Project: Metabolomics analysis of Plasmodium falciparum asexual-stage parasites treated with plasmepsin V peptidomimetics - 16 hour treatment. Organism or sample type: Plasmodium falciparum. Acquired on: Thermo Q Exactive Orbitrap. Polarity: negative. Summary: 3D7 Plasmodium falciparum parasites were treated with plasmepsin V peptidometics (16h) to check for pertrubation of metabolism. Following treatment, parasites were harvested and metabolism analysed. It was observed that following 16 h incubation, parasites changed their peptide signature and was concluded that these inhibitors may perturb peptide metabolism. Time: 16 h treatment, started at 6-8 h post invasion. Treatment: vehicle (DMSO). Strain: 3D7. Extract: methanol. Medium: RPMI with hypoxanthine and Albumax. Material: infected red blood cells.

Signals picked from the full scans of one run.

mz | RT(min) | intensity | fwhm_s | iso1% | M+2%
523.876 | 3.56 | 8.0e5 | 16 | - | -
940.494 | 3.56 | 6.3e5 | 16 | - | -
488.310 | 3.56 | 3.9e5 | 8 | - | -
489.304 | 3.56 | 3.7e5 | 7 | 37 | -
90.058 | 3.58 | 7.8e5 | 5 | - | -
622.488 | 3.58 | 4.1e5 | 11 | - | -
714.477 | 3.58 | 3.7e5 | 6 | - | -
515.332 | 3.58 | 3.6e5 | 10 | - | -
707.504 | 3.58 | 3.3e5 | 10 | - | -
741.503 | 3.58 | 3.1e5 | 6 | - | -
466.307 | 3.59 | 8.0e5 | 15 | 26 | -
938.479 | 3.59 | 7.1e5 | 14 | - | -
916.496 | 3.61 | 2.0e6 | 16 | 53 | 25
854.498 | 3.61 | 8.0e5 | 14 | 67 | -
830.499 | 3.61 | 7.9e5 | 14 | 64 | -
942.509 | 3.61 | 4.6e5 | 13 | - | -
535.876 | 3.61 | 4.0e5 | 11 | 70 | -
675.491 | 3.61 | 3.9e5 | 12 | - | -
1022.459 | 3.61 | 3.6e5 | 9 | - | -
416.761 | 3.62 | 4.2e6 | 12 | 55 | -
856.514 | 3.62 | 2.5e6 | 15 | - | -
723.498 | 3.62 | 1.5e6 | 13 | 46 | -
787.535 | 3.62 | 1.1e6 | 13 | - | -
524.377 | 3.62 | 5.6e5 | 16 | - | -
722.489 | 3.62 | 3.3e5 | 6 | - | -
864.574 | 3.62 | 3.3e5 | 14 | - | -
404.761 | 3.64 | 1.3e7 | 13 | 53 | -
671.467 | 3.64 | 2.8e6 | 14 | 40 | -
417.768 | 3.64 | 2.4e6 | 13 | 47 | -
418.776 | 3.64 | 1.8e6 | 9 | 40 | -
824.548 | 3.64 | 1.1e6 | 13 | 51 | -
740.502 | 3.64 | 1.0e6 | 13 | - | -
403.754 | 3.64 | 8.4e5 | 12 | 60 | -
346.222 | 3.64 | 7.3e5 | 10 | 48 | -
92.840 | 3.64 | 6.1e5 | 13 | - | -
392.761 | 3.64 | 5.3e5 | 11 | 52 | -
90.285 | 3.64 | 4.4e5 | 13 | - | -
761.521 | 3.64 | 3.8e5 | 9 | - | -
347.229 | 3.64 | 3.8e5 | 7 | - | -
390.746 | 3.64 | 3.4e5 | 5 | - | -
879.503 | 3.64 | 3.3e5 | 13 | 80 | -
536.882 | 3.64 | 3.2e5 | 6 | - | -
796.551 | 3.64 | 3.0e5 | 7 | - | -
810.531 | 3.65 | 7.0e7 | 13 | 51 | 16
834.530 | 3.65 | 2.2e7 | 13 | 54 | -
836.546 | 3.65 | 1.3e7 | 13 | 42 | -
838.562 | 3.65 | 8.1e6 | 11 | 44 | 15
832.513 | 3.65 | 7.8e6 | 16 | 67 | -
885.553 | 3.65 | 6.1e6 | 12 | 51 | 25
857.520 | 3.65 | 3.6e6 | 13 | 67 | -
90.061 | 3.65 | 3.6e6 | 13 | - | -
465.305 | 3.65 | 2.8e6 | 13 | - | -
695.468 | 3.65 | 1.9e6 | 14 | 48 | -
90.173 | 3.65 | 1.9e6 | 12 | - | -
393.769 | 3.65 | 1.7e6 | 11 | 53 | -
860.543 | 3.65 | 1.4e6 | 13 | - | -
90.058 | 3.65 | 1.1e6 | 8 | - | -
92.728 | 3.65 | 1.0e6 | 12 | - | -
360.237 | 3.65 | 6.5e5 | 10 | 62 | -
92.952 | 3.65 | 5.2e5 | 13 | - | -
90.170 | 3.65 | 5.2e5 | 13 | - | -
907.535 | 3.65 | 5.1e5 | 13 | 76 | -
596.473 | 3.65 | 4.9e5 | 11 | - | -
93.176 | 3.65 | 3.4e5 | 10 | - | -
703.458 | 3.65 | 3.4e5 | 13 | - | -
941.500 | 3.65 | 3.3e5 | 17 | - | -
98.397 | 3.65 | 3.3e5 | 5 | - | -
939.481 | 3.65 | 3.3e5 | 17 | - | -
894.501 | 3.65 | 3.2e5 | 8 | - | -
788.547 | 3.67 | 7.4e6 | 13 | 47 | 14
808.516 | 3.67 | 5.0e6 | 13 | 56 | -
673.483 | 3.67 | 3.3e6 | 14 | 44 | -
339.200 | 3.67 | 2.7e6 | 12 | 27 | -
786.532 | 3.67 | 2.4e6 | 13 | - | -
782.500 | 3.67 | 1.5e6 | 12 | 47 | -
697.483 | 3.67 | 1.1e6 | 15 | 49 | -
806.500 | 3.67 | 9.6e5 | 14 | - | -
721.481 | 3.67 | 5.6e5 | 13 | - | -
719.467 | 3.67 | 5.2e5 | 13 | - | -
1000.478 | 3.67 | 4.2e5 | 16 | - | -
92.504 | 3.67 | 4.2e5 | 14 | - | -
87.619 | 3.67 | 3.6e5 | 7 | - | -
913.584 | 3.67 | 3.0e5 | 12 | - | -
325.184 | 3.68 | 4.2e6 | 13 | 23 | 3
861.551 | 3.68 | 1.5e6 | 13 | 52 | -
699.498 | 3.68 | 1.3e6 | 14 | 49 | -
883.537 | 3.68 | 8.9e5 | 10 | 53 | -
807.505 | 3.68 | 8.2e5 | 14 | - | -
760.518 | 3.68 | 7.8e5 | 13 | - | -
701.514 | 3.68 | 7.1e5 | 16 | 43 | -
872.507 | 3.68 | 3.4e5 | 11 | 37 | -
794.532 | 3.68 | 3.4e5 | 5 | - | -
568.264 | 3.68 | 3.3e5 | 5 | - | -
647.467 | 3.68 | 3.2e5 | 13 | - | -
311.169 | 3.70 | 4.3e6 | 13 | 21 | -
762.527 | 3.70 | 1.0e6 | 6 | - | -
298.157 | 3.70 | 3.4e5 | 6 | - | -
717.484 | 3.70 | 3.4e5 | 8 | - | -
265.148 | 3.71 | 6.0e6 | 12 | 15 | -
311.296 | 3.73 | 1.3e6 | 21 | 24 | -
740.327 | 3.73 | 3.3e5 | 10 | - | -
297.153 | 3.74 | 1.5e6 | 12 | - | -
763.511 | 3.76 | 7.6e5 | 16 | - | -
267.143 | 3.76 | 3.4e5 | 8 | - | -
283.264 | 3.78 | 5.1e7 | 17 | 20 | 2
775.551 | 3.78 | 4.8e5 | 29 | - | -
303.233 | 3.78 | 4.8e5 | 15 | - | -
329.249 | 3.78 | 3.8e5 | 15 | - | -
747.517 | 3.79 | 4.1e5 | 21 | - | -
297.280 | 3.79 | 3.5e5 | 16 | - | -
297.244 | 3.79 | 3.3e5 | 16 | - | -
281.249 | 3.81 | 9.1e6 | 18 | 20 | -
279.233 | 3.81 | 3.5e6 | 15 | - | -
269.249 | 3.81 | 2.3e6 | 16 | 21 | -
618.584 | 3.81 | 8.2e5 | 22 | 49 | -
749.537 | 3.81 | 6.9e5 | 35 | - | -
255.233 | 3.82 | 4.0e7 | 15 | 17 | 2
646.615 | 3.82 | 6.9e6 | 44 | 47 | -
644.600 | 3.82 | 2.9e6 | 21 | 52 | -
766.540 | 3.82 | 1.7e6 | 29 | 49 | -
564.537 | 3.82 | 4.9e5 | 23 | - | -
267.233 | 3.82 | 4.1e5 | 15 | - | -
253.217 | 3.84 | 1.2e6 | 16 | 16 | -
774.546 | 3.84 | 9.5e5 | 26 | - | -
776.561 | 3.84 | 9.0e5 | 28 | 54 | -
248.080 | 3.84 | 6.4e5 | 16 | - | -
536.505 | 3.85 | 1.6e6 | 20 | 37 | 17
748.532 | 3.85 | 1.5e6 | 26 | - | -
280.237 | 3.85 | 7.5e5 | 18 | - | -
277.217 | 3.85 | 4.9e5 | 19 | 20 | -
750.547 | 3.87 | 3.2e6 | 30 | 47 | 20
764.521 | 3.87 | 1.6e6 | 21 | 46 | -
762.509 | 3.87 | 1.3e6 | 25 | - | -
241.217 | 3.87 | 1.1e6 | 15 | 17 | -
742.540 | 3.87 | 9.8e5 | 28 | 48 | -
746.514 | 3.87 | 7.3e5 | 26 | - | -
632.599 | 3.87 | 3.4e5 | 21 | - | -
772.532 | 3.87 | 3.2e5 | 16 | - | -
227.202 | 3.88 | 2.4e6 | 14 | 15 | -
722.515 | 3.88 | 1.4e6 | 29 | 58 | -
792.545 | 3.88 | 5.4e5 | 27 | - | -
778.578 | 3.90 | 8.8e5 | 29 | 53 | -
225.185 | 3.90 | 4.2e5 | 13 | - | -
768.549 | 3.90 | 3.1e5 | 22 | - | -
239.129 | 3.91 | 3.4e5 | 11 | - | -
868.572 | 3.91 | 3.4e5 | 24 | - | -
738.509 | 3.93 | 2.4e6 | 28 | - | -
714.513 | 3.93 | 8.3e5 | 26 | - | -
845.576 | 3.93 | 5.5e5 | 26 | - | -
741.527 | 3.93 | 4.5e5 | 28 | - | -
700.533 | 3.93 | 4.4e5 | 28 | 51 | -
213.186 | 3.93 | 3.5e5 | 12 | - | -
293.176 | 3.94 | 4.3e6 | 14 | 19 | 2
818.557 | 3.94 | 4.2e6 | 27 | 49 | -
820.572 | 3.94 | 3.5e6 | 27 | - | -
199.170 | 3.94 | 2.3e6 | 14 | 16 | -
846.588 | 3.94 | 1.1e6 | 28 | 49 | -
717.530 | 3.94 | 8.9e5 | 31 | - | -
866.559 | 3.94 | 5.6e5 | 24 | 50 | -
728.562 | 3.94 | 3.1e5 | 20 | 51 | -
794.559 | 3.96 | 5.7e5 | 24 | 51 | -
744.555 | 3.96 | 5.2e5 | 24 | 44 | -
842.559 | 3.97 | 1.7e6 | 31 | 51 | -
870.590 | 3.97 | 5.4e5 | 27 | 45 | -
904.554 | 3.97 | 4.6e5 | 30 | 47 | -
715.517 | 3.97 | 3.8e5 | 21 | - | -
716.526 | 3.99 | 2.1e6 | 29 | - | -
821.576 | 3.99 | 1.7e6 | 27 | 32 | -
211.170 | 3.99 | 4.7e5 | 11 | - | -
926.539 | 3.99 | 4.3e5 | 26 | 44 | -
848.603 | 3.99 | 4.2e5 | 26 | - | -
171.139 | 4.02 | 1.0e6 | 21 | 14 | -
902.540 | 4.02 | 5.6e5 | 32 | 53 | -
336.327 | 4.02 | 3.6e5 | 33 | - | -
844.573 | 4.03 | 1.3e6 | 28 | - | -
197.155 | 4.03 | 3.1e5 | 11 | - | -
185.155 | 4.05 | 3.9e5 | 11 | - | -
183.139 | 4.08 | 6.8e5 | 15 | - | -
761.548 | 4.08 | 4.3e5 | 23 | - | -
157.123 | 4.11 | 7.0e6 | 11 | 11 | -
205.160 | 4.14 | 5.8e5 | 27 | - | -
763.566 | 4.16 | 2.0e6 | 35 | - | -
873.674 | 4.22 | 1.0e6 | 54 | 65 | -
764.569 | 4.22 | 7.9e5 | 28 | 36 | -
343.130 | 4.23 | 4.1e5 | 15 | 27 | -
735.531 | 4.23 | 4.0e5 | 25 | 52 | -
144.111 | 4.28 | 3.0e5 | 19 | - | -
486.344 | 4.30 | 5.6e5 | 18 | 28 | -
488.359 | 4.30 | 4.2e5 | 18 | - | -
208.062 | 4.33 | 3.6e6 | 10 | 10 | -
164.072 | 4.33 | 4.9e5 | 11 | - | -
500.278 | 4.34 | 4.6e5 | 15 | - | -
668.341 | 4.34 | 4.3e5 | 17 | 35 | -
584.357 | 4.36 | 3.3e6 | 19 | 31 | 8
478.294 | 4.36 | 4.2e5 | 16 | 34 | -
224.093 | 4.37 | 1.5e6 | 10 | 13 | -
582.342 | 4.39 | 9.3e5 | 18 | 38 | -
284.114 | 4.39 | 6.9e5 | 9 | 15 | -
570.337 | 4.39 | 3.0e5 | 18 | - | -
391.285 | 4.40 | 6.9e5 | 11 | 25 | -
